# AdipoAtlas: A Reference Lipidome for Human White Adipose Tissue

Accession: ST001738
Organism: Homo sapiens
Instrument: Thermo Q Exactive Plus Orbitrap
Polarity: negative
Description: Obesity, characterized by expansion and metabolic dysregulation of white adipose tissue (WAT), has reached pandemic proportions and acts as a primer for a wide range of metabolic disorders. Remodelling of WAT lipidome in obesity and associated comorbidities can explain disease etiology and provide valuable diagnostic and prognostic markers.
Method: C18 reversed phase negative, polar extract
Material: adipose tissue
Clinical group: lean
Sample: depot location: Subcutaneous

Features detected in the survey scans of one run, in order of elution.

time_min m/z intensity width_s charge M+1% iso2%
2.15 329.152 1.5e5 12 1 26 -
2.15 267.160 7.5e4 17 - - -
2.16 236.105 1.0e6 12 1 14 -
2.16 428.069 3.3e5 13 1 21 31
2.16 418.041 3.3e5 13 1 16 63
2.16 438.098 2.4e5 15 1 23 -
2.16 393.101 1.9e5 13 - - -
2.16 211.134 1.3e5 13 1 18 -
2.16 491.121 1.3e5 13 1 25 -
2.16 378.153 1.2e5 12 1 26 -
2.16 529.075 6.6e4 13 - - -
2.16 272.036 6.4e4 11 - - -
2.16 393.072 5.2e4 12 - - -
2.16 207.139 4.8e4 11 - - -
2.17 221.155 6.3e5 12 - - -
2.17 409.145 6.3e5 12 1 20 -
2.17 381.150 2.3e5 12 1 20 19
2.17 611.317 1.5e5 10 1 43 -
2.17 376.098 1.3e5 12 - - -
2.17 461.088 1.2e5 13 - - -
2.17 387.286 1.1e5 11 - - -
2.17 422.104 7.8e4 12 1 19 -
2.17 430.154 6.9e4 13 - - -
2.17 353.131 5.8e4 13 - - -
2.17 433.093 5.0e4 13 - - -
2.17 565.125 5.0e4 14 - - -
2.18 309.171 8.4e5 18 - - -
2.18 423.134 1.8e5 13 1 23 -
2.18 587.359 1.1e5 9 1 42 -
2.18 609.341 8.1e4 10 1 38 -
2.19 391.074 6.3e4 12 - - -
2.19 401.103 6.0e4 12 - - -
2.19 351.134 1.8e5 12 - - -
2.19 222.158 9.5e4 13 - - -
2.19 223.134 6.6e4 12 - - -
2.19 293.183 6.3e4 15 1 27 95
2.19 419.122 5.6e4 14 - - -
2.19 640.270 5.3e4 11 1 46 -
2.19 337.183 5.2e4 12 - - -
2.20 429.150 3.1e5 14 - - -
2.20 220.146 2.0e5 12 - - -
2.20 293.167 1.1e5 6 - - -
2.20 413.125 6.5e4 11 - - -
2.20 331.150 6.4e4 11 - - -
2.20 559.109 6.3e4 15 1 32 -
2.20 383.072 5.5e4 13 - - -
2.20 293.187 4.3e4 12 - - -
2.20 407.156 4.1e4 12 - - -
2.21 187.134 2.1e5 14 - - -
2.21 377.137 6.8e4 13 1 27 -
2.27 210.077 4.9e4 14 - - -
2.28 310.174 1.5e5 18 - - -
2.28 209.155 7.3e4 16 - - -
2.28 377.158 6.8e4 15 - - -
2.28 288.937 5.9e4 17 - - -
2.32 195.139 3.1e5 13 1 11 -
2.32 307.116 1.0e5 13 1 19 -
2.33 395.244 2.3e5 13 1 28 -
2.36 417.167 5.2e4 12 1 28 -
2.40 288.937 7.9e4 9 - - -
2.40 189.931 5.5e4 86 - - -
2.42 116.928 1.1e6 101 - - -
2.42 558.119 4.9e4 15 1 30 -
2.42 260.916 4.6e4 162 - - -
2.42 201.150 4.5e4 14 - - -
2.43 320.886 2.0e5 134 - - -
2.43 456.861 9.1e4 87 - - -
2.45 538.062 4.2e4 16 - - -
2.45 548.091 4.9e4 15 - - -
2.45 215.165 4.5e4 13 - - -
2.49 227.129 7.0e4 15 - - -
2.50 207.976 7.6e4 196 - - -
2.51 194.082 2.3e5 12 - - -
2.53 336.859 4.9e4 59 - - -
2.54 310.858 4.9e4 73 - - -
2.56 207.837 2.3e5 79 - - -
2.56 388.874 1.0e5 138 - - -
2.61 249.150 7.2e4 21 - - -
2.61 161.850 4.5e4 71 - - -
2.64 477.967 5.0e4 15 - - -
2.65 380.069 6.6e5 15 1 18 4
2.66 209.834 8.5e4 76 - - -
2.68 192.929 1.3e5 232 - - -
2.70 194.924 6.0e4 200 - - -
2.73 267.197 1.6e5 11 1 20 -
2.73 313.239 5.1e4 27 - - -
2.73 293.087 4.9e4 15 - - -
2.77 145.942 4.3e4 80 - - -
2.78 249.978 2.3e5 221 - - -
2.78 311.186 1.1e5 9 - - -
2.78 325.202 7.0e4 13 - - -
2.78 311.223 6.7e4 29 - - -
2.78 229.920 5.3e4 59 - - -
2.81 291.103 4.5e4 10 - - -
2.82 286.051 1.8e5 11 1 9 -
2.82 230.766 1.3e5 78 - - -
2.82 329.991 4.4e4 11 - - -
2.83 234.761 1.1e5 77 - - -
2.83 164.836 5.8e4 92 - - -
2.84 365.140 4.5e4 13 - - -
2.85 298.156 7.5e4 16 - - -
2.85 327.994 5.6e4 11 - - -
2.85 322.887 5.6e4 131 - - -
2.85 267.152 4.6e4 15 - - -
2.85 187.861 4.2e4 79 - - -
2.86 162.839 1.6e5 114 - - -
2.87 385.097 4.9e4 10 - - -
2.88 267.144 3.1e5 13 1 12 -
2.88 553.285 5.2e4 10 - - -
2.89 401.123 1.7e5 14 - - -
2.89 395.106 9.2e4 14 - - -
2.89 537.098 4.5e4 13 - - -
2.89 265.155 4.2e4 11 - - -
2.90 157.123 7.3e4 13 - - -
2.90 463.093 6.7e4 12 - - -
2.90 323.107 1.2e5 15 1 14 34
2.91 333.135 7.9e5 13 1 15 5
2.91 297.153 4.2e5 18 - - -
2.91 469.110 9.9e4 13 1 19 -
2.91 411.078 5.2e4 14 - - -
2.91 531.081 4.7e4 11 - - -
2.91 266.147 4.3e4 12 - - -
2.91 479.066 4.2e4 13 - - -
2.91 599.068 4.1e4 12 - - -
2.91 547.053 4.0e4 12 - - -
2.92 350.125 1.7e5 13 1 18 -
2.93 515.070 4.3e4 13 - - -
2.94 437.254 2.7e5 15 1 28 -
2.94 232.764 1.4e5 76 - - -
2.94 163.847 4.3e4 72 - - -
2.95 524.849 6.2e4 119 - - -
3.00 160.842 1.7e5 105 - - -
3.01 547.042 4.7e4 6 - - -
3.06 171.139 1.3e5 19 1 15 -
3.08 293.140 6.3e4 14 - - -
3.14 148.939 4.4e4 203 - - -
3.15 239.165 4.9e4 21 - - -
3.15 104.947 2.8e5 14 - - -
3.16 264.808 5.7e4 13 - - -
3.16 309.207 4.0e4 21 - - -
3.18 115.921 6.2e5 5 - - -
3.19 277.181 2.8e5 12 1 18 -
3.20 322.166 6.1e4 13 - - -
3.21 239.067 9.8e4 12 - - -
3.34 176.979 4.3e4 157 - - -
3.35 328.904 9.2e4 214 - - -
3.35 285.207 7.6e4 10 1 16 -
3.41 501.100 5.7e4 13 - - -
3.46 288.937 9.4e4 79 - - -
3.46 277.144 4.0e4 11 - - -
3.49 450.926 4.6e5 12 1 12 82
3.49 454.920 5.2e4 11 - - -
3.50 266.140 4.3e4 25 - - -
3.54 547.042 5.9e4 12 - - -
3.57 257.166 1.3e5 11 1 18 -
3.58 394.296 3.9e5 11 1 27 4
3.58 433.267 7.7e4 11 1 25 -
3.58 247.170 7.0e4 12 1 21 -
3.59 313.165 6.8e4 17 - - -
3.59 447.144 5.5e4 16 - - -
3.60 303.154 8.5e4 11 1 24 -
3.62 379.156 1.7e5 17 1 22 -
3.62 300.067 8.1e4 11 - - -
3.65 479.265 5.4e4 13 1 28 -
3.65 393.249 4.6e4 11 - - -
3.68 271.228 6.1e4 20 1 21 -
3.69 279.163 4.5e4 12 - - -
3.71 309.174 1.1e6 13 1 15 -
3.71 315.254 1.3e5 12 1 22 -
3.71 377.162 1.3e5 13 - - -
3.71 415.318 5.0e4 12 1 27 -
3.74 325.202 3.7e5 12 1 22 -
3.78 367.185 4.1e4 10 - - -
3.79 206.973 1.1e6 52 - - -
3.83 396.891 7.5e4 241 - - -
3.89 477.293 6.7e4 11 - - -
3.94 288.937 9.4e4 17 - - -
4.03 333.205 4.4e4 10 - - -
4.06 311.223 3.2e5 13 1 23 -
4.06 521.319 4.6e4 11 - - -
4.08 108.979 4.2e4 11 - - -
4.09 221.155 1.0e5 10 - - -
4.09 288.937 9.0e4 9 - - -
4.11 353.200 6.4e5 11 1 17 5
4.11 295.228 1.6e5 17 - - -
4.11 421.188 7.4e4 13 1 18 -
4.14 221.025 9.9e4 348 - - -
4.17 413.156 4.3e4 10 - - -
4.19 345.168 1.8e5 11 1 22 -
4.19 362.159 4.5e4 10 - - -
4.22 512.299 5.7e4 16 - - -
4.23 293.212 4.4e4 24 - - -
4.26 387.156 4.3e4 9 - - -
4.26 319.228 4.0e4 13 - - -
4.31 288.937 9.8e4 12 1 16 -
4.32 359.148 6.2e4 28 - - -
4.33 397.226 3.3e5 11 1 21 -
4.34 421.227 2.1e5 12 1 20 -
4.35 291.160 4.7e5 29 - - -
4.35 326.188 2.5e5 6 - - -
4.37 292.164 8.0e4 30 - - -
4.37 339.218 7.5e4 9 - - -
4.41 461.159 8.4e4 17 - - -
4.41 168.836 4.6e4 135 - - -
4.44 326.188 3.8e5 6 1 10 -
4.44 393.172 2.4e5 18 1 19 -
4.44 327.180 9.9e4 15 - - -
4.44 529.147 4.7e4 19 - - -
4.44 383.143 4.4e4 12 - - -
4.45 206.973 9.5e5 20 - - -
4.46 170.833 8.1e4 99 - - -
4.49 441.253 1.5e5 11 1 19 -
4.50 172.830 4.1e4 42 - - -
4.54 356.925 4.7e4 85 - - -
4.56 297.243 1.6e5 17 1 23 -
4.56 485.279 7.2e4 12 1 30 -
4.56 172.958 4.5e4 7 - - -
4.56 243.953 4.9e4 94 - - -
4.57 378.157 4.4e4 11 - - -
4.58 429.154 5.2e4 12 - - -
4.59 361.167 2.0e5 11 1 18 -
4.59 256.955 1.8e5 219 - - -
4.63 538.315 2.1e5 16 1 27 -
4.63 319.228 5.8e4 11 1 25 -
4.63 529.305 4.3e4 7 - - -
4.66 424.924 5.6e4 10 - - -
4.68 422.927 4.9e4 10 - - -
4.68 242.943 9.5e5 146 - - -
4.75 288.937 1.0e5 26 - - -
4.81 206.973 9.5e5 59 - - -
4.81 371.223 8.1e4 8 1 23 -
4.84 357.207 2.4e5 10 1 26 -
4.86 612.331 1.0e5 12 - - -
4.86 423.140 4.9e4 19 - - -
4.93 289.181 4.9e4 9 - - -
4.94 313.238 8.5e4 10 1 19 -
4.94 242.943 1.0e6 17 - - -
4.94 511.185 6.0e4 12 - - -
4.94 381.198 4.7e4 9 - - -
4.95 443.198 1.4e5 13 1 23 -
4.95 433.169 1.1e5 17 1 27 34
4.96 158.975 1.0e6 54 - - -
4.96 386.249 1.9e5 9 1 18 8
4.96 249.150 1.6e5 9 1 16 -
4.96 288.937 1.1e5 35 - - -
4.96 136.872 6.1e4 85 - - -
4.96 134.875 5.5e4 36 - - -
4.97 115.921 8.9e5 172 - - -
4.97 414.244 3.2e5 12 1 20 -
5.00 158.977 9.1e5 5 - - -
5.00 257.212 4.0e4 12 - - -
5.03 158.975 8.6e5 60 - - -
5.03 422.328 2.0e5 11 1 31 -
5.03 521.333 5.0e4 11 1 37 -
5.04 656.318 8.1e4 13 - - -
5.06 590.337 4.2e4 13 - - -
5.07 477.307 4.4e4 11 - - -
5.08 588.331 7.3e5 13 1 29 -
5.08 345.228 1.3e5 11 1 30 -
5.08 389.255 1.3e5 10 1 22 -
5.08 433.281 9.8e4 11 1 29 -
5.08 414.690 5.4e4 11 - - -
5.09 257.176 1.9e5 10 - - -
5.09 199.170 5.1e4 10 - - -
5.10 416.686 4.0e4 11 - - -
5.11 500.278 1.9e5 11 1 24 -
5.11 385.141 8.9e4 10 1 24 -
5.19 768.293 4.3e4 12 1 37 -
5.20 632.318 2.4e5 13 1 28 -
5.20 295.228 1.1e5 13 1 27 -
5.20 700.306 9.9e4 13 1 42 -
5.20 554.302 4.6e4 11 - - -
5.21 526.315 1.9e5 15 1 27 -
5.25 476.278 1.1e5 11 1 20 -
5.26 239.949 6.1e4 102 - - -
5.26 347.172 1.0e5 10 1 17 -
5.26 265.164 6.8e4 31 - - -
5.30 264.160 4.0e5 30 - - -
5.32 475.175 5.4e4 18 - - -
5.33 407.187 1.6e5 16 1 22 -
5.33 225.897 1.0e5 74 - - -
5.33 309.186 9.6e4 10 1 22 -
5.36 127.870 4.2e4 67 - - -
5.37 205.840 5.9e4 62 - - -
5.38 125.873 6.9e4 67 - - -
5.39 242.943 1.0e6 27 - - -
5.39 215.868 1.3e5 68 - - -
5.39 217.865 8.2e4 68 - - -
5.39 207.837 5.3e4 58 - - -
5.40 197.902 4.0e4 73 - - -
5.45 134.865 7.8e5 253 - - -
5.48 271.228 1.1e5 10 - - -
5.50 134.865 8.0e5 9 - - -
5.51 405.193 7.1e4 11 - - -
5.52 337.206 5.9e5 10 1 17 -
5.52 358.260 4.0e4 10 - - -
5.55 328.098 7.7e4 9 - - -
5.56 169.833 5.8e4 66 - - -
5.56 510.881 4.8e4 61 - - -
5.62 388.253 7.4e4 10 1 21 -
5.62 588.898 5.8e4 56 - - -
5.63 372.276 5.5e5 10 1 21 -
5.63 530.867 5.6e4 151 - - -
5.63 352.912 4.3e4 42 - - -
5.63 296.890 4.0e4 60 - - -
5.64 362.247 8.3e4 10 1 23 43
5.64 504.865 6.7e4 64 - - -
5.64 468.897 4.5e4 115 - - -
5.65 234.761 6.2e4 57 - - -
5.70 387.156 9.5e4 9 1 27 -
5.70 374.328 6.7e4 11 1 21 -
5.70 644.851 5.9e4 59 - - -
5.70 650.868 5.7e4 61 - - -
5.70 390.892 5.4e4 109 - - -
5.71 178.978 1.1e6 4 - - -
5.71 167.837 7.4e4 64 - - -
5.71 216.937 5.8e4 121 - - -
5.72 430.928 5.5e4 115 - - -
5.73 232.764 8.4e4 57 - - -
5.75 416.375 7.0e4 9 1 30 -
5.83 609.322 5.5e4 15 1 20 -
5.84 299.259 1.1e5 12 1 25 -
5.84 388.343 4.3e4 11 - - -
5.86 591.350 5.4e4 13 - - -
5.90 590.347 1.6e5 14 - - -
5.90 676.306 8.9e4 13 1 38 -
5.90 608.318 1.9e5 13 - - -
5.90 442.894 7.4e4 62 - - -
5.91 178.978 1.1e6 7 - - -
5.91 744.293 4.3e4 13 - - -
5.93 509.289 1.2e5 10 1 30 -
5.96 381.232 3.0e5 9 1 19 5
5.96 449.219 4.1e4 10 - - -
6.02 242.943 1.1e6 80 - - -
6.03 178.978 1.1e6 10 - - -
6.03 572.852 4.6e4 66 - - -
6.05 271.228 1.3e5 10 1 16 -
6.06 230.766 7.8e4 56 - - -
6.06 447.352 4.0e4 11 - - -
6.09 255.233 6.4e4 15 1 19 -
6.09 386.197 6.6e4 9 - - -
6.14 573.390 8.7e5 13 - - -
6.14 575.397 5.2e4 12 - - -
6.17 574.394 2.7e5 12 - - -
6.17 641.378 1.1e5 13 1 28 -
6.17 709.365 5.1e4 11 - - -
6.18 425.258 1.4e5 10 1 24 -
6.20 572.384 6.3e4 12 - - -
6.21 566.346 5.4e5 13 1 29 6
6.21 634.334 7.1e4 12 - - -
6.22 360.276 6.4e4 9 1 24 -
6.25 473.283 1.7e5 9 1 35 -
6.26 738.276 9.2e4 15 - - -
6.27 206.973 8.7e5 18 - - -
6.27 485.338 6.4e4 10 1 22 -
6.28 480.309 1.2e5 13 - - -
6.28 666.277 7.0e4 14 - - -
6.28 540.309 4.8e4 9 - - -
6.28 734.264 4.0e4 16 - - -
6.29 609.322 2.5e5 15 1 18 -
6.29 670.289 1.1e5 14 - - -
6.29 469.284 8.4e4 10 1 24 -
6.29 543.339 5.9e4 14 - - -
6.29 745.297 5.4e4 14 - - -
6.30 172.958 5.5e4 8 - - -
6.31 269.212 7.8e4 12 - - -
6.32 608.318 9.7e5 14 - - -
6.32 676.306 3.9e5 15 1 29 8
6.32 744.293 1.7e5 16 - - -
6.32 530.302 1.6e5 15 1 24 34
6.32 598.290 1.2e5 14 - - -
6.32 812.281 7.4e4 15 - - -
6.32 592.293 6.3e4 13 1 28 -
6.32 874.251 4.5e4 15 - - -
6.32 557.321 4.4e4 15 1 30 -
6.32 654.310 4.0e4 11 - - -
6.33 364.262 1.3e5 9 - - -
6.33 806.264 6.8e4 15 - - -
6.33 281.248 5.3e4 13 1 26 -
6.33 366.259 5.0e4 10 - - -
6.33 624.292 4.4e4 14 - - -
6.34 374.291 8.8e5 10 1 21 3
6.36 687.411 7.5e4 9 1 42 -
6.41 452.278 6.8e4 10 - - -
6.41 134.865 8.4e5 50 - - -
6.41 391.226 7.4e4 11 1 23 -
6.43 178.978 1.1e6 4 - - -
6.45 158.978 5.6e5 40 - - -
6.47 206.973 8.4e5 80 - - -
6.55 563.361 9.7e4 13 1 26 33
6.55 777.353 9.4e4 15 1 38 -
6.55 703.348 6.7e4 15 - - -
6.55 513.368 6.3e4 10 - - -
6.55 631.349 5.9e4 16 1 37 28
6.55 699.336 4.2e4 14 - - -
6.56 641.378 5.1e5 13 1 33 8
6.56 572.384 2.9e5 13 - - -
6.56 321.210 2.2e5 10 1 20 -
6.56 709.365 2.1e5 14 1 32 8
6.56 839.323 4.2e4 11 1 41 -
